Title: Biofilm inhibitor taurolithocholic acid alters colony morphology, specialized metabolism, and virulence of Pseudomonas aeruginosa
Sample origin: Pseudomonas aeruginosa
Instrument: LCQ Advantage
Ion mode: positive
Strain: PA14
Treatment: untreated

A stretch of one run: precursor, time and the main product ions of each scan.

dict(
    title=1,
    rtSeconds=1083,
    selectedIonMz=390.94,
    msms={112.44: 5, 148.97: 100, 166.75: 52, 180.66: 8, 251.96: 2, 256.93: 3, 260.40: 21, 278.74: 67, 362.30: 2, 372.98: 5}
)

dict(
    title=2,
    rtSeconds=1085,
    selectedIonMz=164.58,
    msms={103.22: 26, 104.84: 21, 105.90: 12, 131.67: 38, 132.79: 100, 135.49: 4, 146.16: 34, 149.52: 41, 150.48: 61, 164.70: 9}
)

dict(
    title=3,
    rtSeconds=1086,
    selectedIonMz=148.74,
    msms={106.79: 4, 114.60: 3, 116.57: 100, 120.90: 3, 130.12: 4, 134.38: 38, 135.53: 4, 148.46: 19}
)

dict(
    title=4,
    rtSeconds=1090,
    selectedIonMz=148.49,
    msms={79.01: 2, 92.90: 5, 102.80: 3, 104.57: 3, 106.49: 2, 116.63: 100, 130.78: 8, 134.65: 15, 140.65: 1, 148.19: 19}
)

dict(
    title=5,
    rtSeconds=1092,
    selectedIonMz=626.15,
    msms={445.89: 87, 487.77: 100, 555.46: 24, 575.14: 5}
)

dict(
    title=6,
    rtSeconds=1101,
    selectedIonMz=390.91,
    msms={148.36: 5, 148.99: 100, 163.04: 4, 166.69: 52, 260.44: 18, 277.16: 4, 278.69: 49, 310.17: 7, 354.47: 3, 373.10: 7}
)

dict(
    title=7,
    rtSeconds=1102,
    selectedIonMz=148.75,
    msms={84.79: 8, 102.54: 9, 115.43: 13, 116.57: 100, 120.05: 8, 129.76: 11, 130.84: 8, 133.87: 24, 134.59: 80, 148.87: 20}
)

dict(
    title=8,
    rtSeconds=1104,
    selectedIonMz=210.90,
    msms={107.82: 10, 120.61: 5, 148.95: 100, 150.92: 4, 164.66: 7, 174.98: 9, 178.50: 5, 182.99: 10, 192.83: 28, 201.67: 11}
)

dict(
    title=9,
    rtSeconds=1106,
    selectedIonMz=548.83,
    msms={284.80: 39, 302.01: 49, 400.05: 75, 409.00: 64, 453.14: 48, 465.44: 7, 475.97: 100, 512.98: 5, 531.06: 13, 532.07: 16}
)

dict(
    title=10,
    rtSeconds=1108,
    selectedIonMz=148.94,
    msms={72.86: 3, 105.07: 4, 116.01: 7, 116.66: 100, 121.10: 2, 130.88: 11, 133.91: 10, 134.58: 57}
)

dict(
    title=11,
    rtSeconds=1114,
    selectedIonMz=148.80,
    msms={72.76: 4, 84.90: 16, 106.84: 2, 116.68: 94, 129.90: 5, 132.87: 2, 133.69: 4, 134.56: 100, 138.64: 6, 148.52: 6}
)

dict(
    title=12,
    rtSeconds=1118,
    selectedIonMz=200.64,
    msms={137.04: 11, 142.96: 27, 146.58: 17, 154.78: 35, 167.55: 13, 168.68: 66, 172.65: 22, 181.82: 40, 182.88: 100, 186.20: 63}
)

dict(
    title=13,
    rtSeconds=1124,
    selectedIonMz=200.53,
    msms={110.88: 18, 128.83: 13, 139.80: 14, 141.89: 16, 158.86: 11, 167.43: 9, 172.04: 28, 181.87: 100, 182.94: 17, 200.15: 22}
)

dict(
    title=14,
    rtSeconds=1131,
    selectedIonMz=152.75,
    msms={92.99: 13, 109.98: 8, 121.04: 5, 124.10: 5, 124.90: 4, 132.76: 3, 134.19: 34, 134.83: 100, 135.73: 5}
)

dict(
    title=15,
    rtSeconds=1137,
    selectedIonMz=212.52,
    msms={95.05: 11, 106.93: 26, 149.13: 41, 149.89: 25, 158.73: 20, 170.95: 17, 185.63: 31, 193.46: 36, 194.79: 100, 212.53: 28}
)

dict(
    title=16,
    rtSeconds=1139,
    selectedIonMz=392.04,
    msms={112.51: 5, 148.99: 86, 149.91: 23, 166.11: 8, 166.84: 80, 180.80: 6, 181.90: 6, 260.49: 21, 278.69: 100, 279.73: 19}
)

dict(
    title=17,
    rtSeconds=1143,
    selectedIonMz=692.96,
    msms={400.46: 38, 510.90: 17, 520.21: 50, 534.74: 45, 575.07: 100, 589.74: 22, 647.09: 33, 674.34: 8}
)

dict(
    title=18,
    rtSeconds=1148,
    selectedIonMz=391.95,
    msms={112.54: 4, 148.92: 100, 149.85: 12, 163.02: 5, 166.08: 5, 166.72: 61, 260.27: 23, 261.46: 4, 278.77: 90, 279.75: 5}
)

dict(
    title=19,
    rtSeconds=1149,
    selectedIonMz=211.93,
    msms={90.91: 15, 148.96: 100, 150.21: 25, 158.76: 33, 173.80: 27, 177.15: 20, 192.63: 50, 193.84: 26, 194.97: 72, 197.02: 42}
)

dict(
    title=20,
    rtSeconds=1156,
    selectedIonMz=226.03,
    msms={98.71: 15, 118.86: 13, 149.84: 30, 162.84: 23, 166.60: 20, 178.66: 51, 182.39: 75, 188.96: 16, 208.24: 100, 226.29: 17}
)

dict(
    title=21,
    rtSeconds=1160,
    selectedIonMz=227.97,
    msms={94.83: 7, 119.02: 5, 128.86: 8, 134.84: 7, 173.44: 7, 174.93: 38, 192.94: 100, 208.89: 19, 210.16: 39, 210.90: 77}
)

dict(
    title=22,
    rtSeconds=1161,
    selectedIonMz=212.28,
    msms={121.92: 42, 149.03: 35, 149.81: 4, 157.20: 33, 158.52: 11, 176.43: 12, 184.13: 7, 194.73: 100, 212.26: 30}
)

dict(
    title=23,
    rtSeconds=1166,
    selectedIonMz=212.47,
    msms={149.76: 12, 163.95: 4, 170.91: 6, 175.44: 5, 176.66: 9, 185.08: 5, 185.94: 28, 194.68: 100, 202.59: 9, 212.84: 24}
)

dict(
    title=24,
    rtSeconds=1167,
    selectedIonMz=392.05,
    msms={148.98: 100, 150.03: 14, 162.95: 5, 166.76: 33, 167.67: 6, 259.14: 7, 260.45: 17, 278.76: 63, 279.73: 6, 313.42: 5}
)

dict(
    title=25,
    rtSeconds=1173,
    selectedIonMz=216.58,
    msms={100.85: 12, 126.72: 11, 159.71: 22, 160.86: 17, 185.79: 18, 186.55: 22, 188.72: 24, 197.89: 15, 198.89: 100, 200.82: 19}
)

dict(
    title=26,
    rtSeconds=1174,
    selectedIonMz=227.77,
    msms={92.85: 15, 108.77: 10, 132.73: 16, 150.99: 14, 174.93: 86, 190.97: 10, 193.02: 90, 208.97: 26, 209.99: 27, 210.80: 100}
)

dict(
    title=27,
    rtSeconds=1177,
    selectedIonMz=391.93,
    msms={148.98: 100, 149.91: 8, 163.00: 5, 166.74: 50, 180.62: 9, 259.83: 6, 260.46: 17, 278.76: 69, 279.76: 5, 384.61: 4}
)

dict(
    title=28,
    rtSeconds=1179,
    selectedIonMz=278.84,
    msms={83.08: 13, 148.86: 26, 163.03: 14, 180.68: 6, 196.97: 7, 204.67: 100, 232.64: 9, 242.96: 19, 246.08: 11, 250.59: 11}
)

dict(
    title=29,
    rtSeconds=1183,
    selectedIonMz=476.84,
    msms={304.81: 24, 329.61: 34, 330.56: 33, 335.71: 24, 351.21: 25, 353.35: 59, 384.04: 21, 414.28: 36, 451.94: 36, 459.25: 100}
)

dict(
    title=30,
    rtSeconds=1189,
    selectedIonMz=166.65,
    msms={104.89: 8, 119.73: 12, 120.72: 19, 134.71: 68, 138.74: 16, 148.18: 4, 148.93: 22, 152.54: 100, 153.50: 9, 166.57: 26}
)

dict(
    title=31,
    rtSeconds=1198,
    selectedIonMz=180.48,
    msms={105.01: 31, 106.81: 13, 122.70: 18, 125.17: 5, 134.63: 21, 147.72: 7, 148.67: 23, 152.77: 47, 162.68: 100}
)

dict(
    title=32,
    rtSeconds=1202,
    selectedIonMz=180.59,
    msms={104.88: 29, 105.83: 18, 118.98: 12, 138.42: 15, 145.01: 3, 161.77: 9, 162.79: 100, 165.95: 20, 166.65: 6, 180.37: 11}
)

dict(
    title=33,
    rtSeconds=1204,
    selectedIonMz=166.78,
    msms={119.94: 10, 130.97: 6, 133.58: 6, 134.68: 63, 138.64: 5, 142.87: 24, 148.71: 23, 151.00: 11, 152.52: 100, 166.62: 29}
)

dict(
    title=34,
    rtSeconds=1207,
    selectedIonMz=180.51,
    msms={104.67: 5, 107.06: 4, 122.91: 4, 134.72: 6, 147.53: 3, 148.64: 17, 152.41: 8, 154.65: 3, 161.09: 3, 162.79: 100}
)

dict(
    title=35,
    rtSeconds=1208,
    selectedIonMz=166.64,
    msms={104.99: 7, 119.81: 8, 124.92: 7, 131.59: 10, 132.85: 5, 133.60: 7, 134.64: 60, 148.75: 11, 152.62: 100, 166.69: 26}
)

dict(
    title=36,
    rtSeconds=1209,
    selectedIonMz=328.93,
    msms={98.84: 42, 174.56: 78, 176.49: 18, 190.53: 27, 214.71: 7, 250.65: 68, 252.70: 100, 265.64: 15, 284.94: 13, 297.16: 21}
)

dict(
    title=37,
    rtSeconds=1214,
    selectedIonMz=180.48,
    msms={104.95: 6, 106.82: 27, 122.82: 29, 134.67: 19, 153.87: 9, 161.87: 6, 162.77: 100, 166.50: 6, 180.10: 19, 180.86: 9}
)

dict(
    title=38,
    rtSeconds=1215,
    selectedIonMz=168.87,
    msms={70.84: 5, 94.80: 18, 106.84: 37, 113.28: 9, 135.55: 6, 136.71: 74, 150.79: 100, 151.64: 7, 154.58: 54, 168.78: 28}
)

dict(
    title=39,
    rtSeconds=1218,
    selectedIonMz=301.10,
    msms={151.87: 3, 230.40: 3, 240.09: 100, 248.42: 4, 264.92: 14, 278.51: 5, 282.04: 3, 283.02: 13, 284.02: 6, 286.41: 5}
)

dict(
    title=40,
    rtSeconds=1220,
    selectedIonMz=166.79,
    msms={94.95: 6, 107.01: 3, 119.88: 42, 120.98: 8, 133.49: 5, 134.66: 68, 148.62: 16, 152.54: 100, 162.75: 5, 166.69: 24}
)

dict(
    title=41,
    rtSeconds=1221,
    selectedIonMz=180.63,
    msms={82.48: 8, 93.59: 10, 104.36: 10, 122.77: 18, 136.20: 6, 147.56: 10, 161.38: 9, 162.03: 8, 162.67: 100, 166.78: 16}
)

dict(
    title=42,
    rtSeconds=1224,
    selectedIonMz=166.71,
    msms={70.80: 3, 104.67: 4, 105.34: 8, 106.75: 5, 119.87: 30, 134.75: 85, 137.98: 6, 148.66: 19, 152.57: 100, 166.44: 35}
)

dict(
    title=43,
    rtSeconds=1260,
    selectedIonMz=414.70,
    msms={257.41: 10, 369.05: 22, 378.83: 13, 384.58: 12, 386.07: 74, 386.76: 50, 399.88: 28, 400.63: 100, 401.52: 12, 414.94: 10}
)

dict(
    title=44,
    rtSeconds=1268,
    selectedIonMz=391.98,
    msms={149.01: 100, 149.89: 11, 162.96: 5, 166.72: 57, 180.84: 6, 259.87: 6, 260.56: 8, 277.90: 8, 278.74: 67, 279.67: 4}
)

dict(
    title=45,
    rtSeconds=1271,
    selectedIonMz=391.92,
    msms={112.63: 4, 149.02: 100, 150.08: 3, 166.77: 49, 167.85: 3, 180.84: 7, 260.32: 14, 278.71: 70, 279.81: 7, 356.12: 4}
)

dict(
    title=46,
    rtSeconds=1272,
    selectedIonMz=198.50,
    msms={84.80: 11, 119.85: 39, 132.83: 9, 148.85: 48, 153.53: 32, 163.17: 10, 165.28: 21, 166.66: 9, 179.89: 100, 183.72: 25}
)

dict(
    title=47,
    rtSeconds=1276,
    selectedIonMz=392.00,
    msms={112.74: 5, 148.99: 100, 149.96: 4, 166.74: 43, 167.77: 2, 180.88: 2, 260.41: 11, 278.14: 8, 278.74: 63, 279.78: 6}
)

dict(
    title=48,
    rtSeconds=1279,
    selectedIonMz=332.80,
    msms={148.71: 30, 150.25: 11, 234.91: 5, 235.76: 7, 267.09: 7, 279.09: 16, 297.94: 5, 314.50: 100, 315.62: 63, 318.18: 18}
)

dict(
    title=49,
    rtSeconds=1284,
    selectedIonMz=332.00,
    msms={148.85: 31, 186.59: 1, 202.54: 6, 231.16: 2, 276.68: 1, 294.99: 7, 295.82: 9, 313.80: 11, 314.64: 100, 316.81: 2}
)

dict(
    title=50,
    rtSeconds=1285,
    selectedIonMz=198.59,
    msms={94.82: 29, 124.92: 36, 138.97: 24, 162.89: 29, 165.88: 24, 166.62: 19, 180.11: 41, 180.95: 24, 191.16: 59, 198.22: 100}
)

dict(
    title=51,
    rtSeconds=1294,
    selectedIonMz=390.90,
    msms={112.66: 7, 148.98: 100, 149.60: 2, 162.95: 4, 166.72: 56, 180.68: 5, 260.08: 10, 260.73: 14, 278.70: 82, 353.96: 2}
)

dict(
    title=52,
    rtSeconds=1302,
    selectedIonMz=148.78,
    msms={89.76: 8, 104.21: 2, 116.59: 100, 134.58: 29}
)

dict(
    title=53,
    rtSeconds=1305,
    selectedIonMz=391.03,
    msms={112.64: 3, 148.98: 100, 163.13: 1, 166.73: 52, 180.76: 5, 259.55: 1, 260.48: 19, 278.12: 3, 278.73: 62, 362.86: 1}
)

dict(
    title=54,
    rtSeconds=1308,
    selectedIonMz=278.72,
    msms={148.93: 100, 159.02: 11, 166.85: 18, 204.18: 66, 204.81: 60, 250.11: 14, 260.23: 13, 260.83: 18, 264.66: 14, 279.08: 17}
)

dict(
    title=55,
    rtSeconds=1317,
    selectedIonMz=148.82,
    msms={84.72: 2, 104.94: 6, 107.06: 4, 115.75: 4, 116.60: 100, 120.99: 9, 129.93: 16, 130.76: 9, 131.76: 3, 134.46: 49}
)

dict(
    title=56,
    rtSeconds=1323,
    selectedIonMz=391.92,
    msms={149.02: 100, 162.83: 7, 166.76: 63, 167.65: 5, 180.70: 4, 259.74: 3, 260.51: 16, 278.05: 9, 278.78: 70, 279.75: 4}
)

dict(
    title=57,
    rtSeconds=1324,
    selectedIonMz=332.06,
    msms={118.92: 7, 148.96: 6, 185.82: 15, 277.78: 23, 295.04: 22, 296.04: 100, 305.02: 11, 312.90: 7, 314.02: 63, 314.74: 9}
)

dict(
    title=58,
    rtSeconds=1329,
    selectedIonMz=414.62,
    msms={118.78: 23, 277.36: 18, 369.10: 100, 379.21: 26, 382.27: 20, 383.38: 17, 393.10: 32, 399.47: 48, 400.66: 47, 412.61: 21}
)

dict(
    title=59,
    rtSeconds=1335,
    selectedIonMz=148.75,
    msms={83.75: 3, 88.78: 3, 102.73: 8, 115.36: 2, 116.63: 100, 120.94: 5, 129.93: 7, 131.01: 13, 134.62: 55, 148.46: 17}
)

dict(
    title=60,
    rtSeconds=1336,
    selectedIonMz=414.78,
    msms={302.07: 8, 344.05: 10, 345.32: 11, 350.88: 13, 368.48: 23, 369.23: 100, 385.43: 14, 386.49: 29, 396.96: 10, 400.08: 22}
)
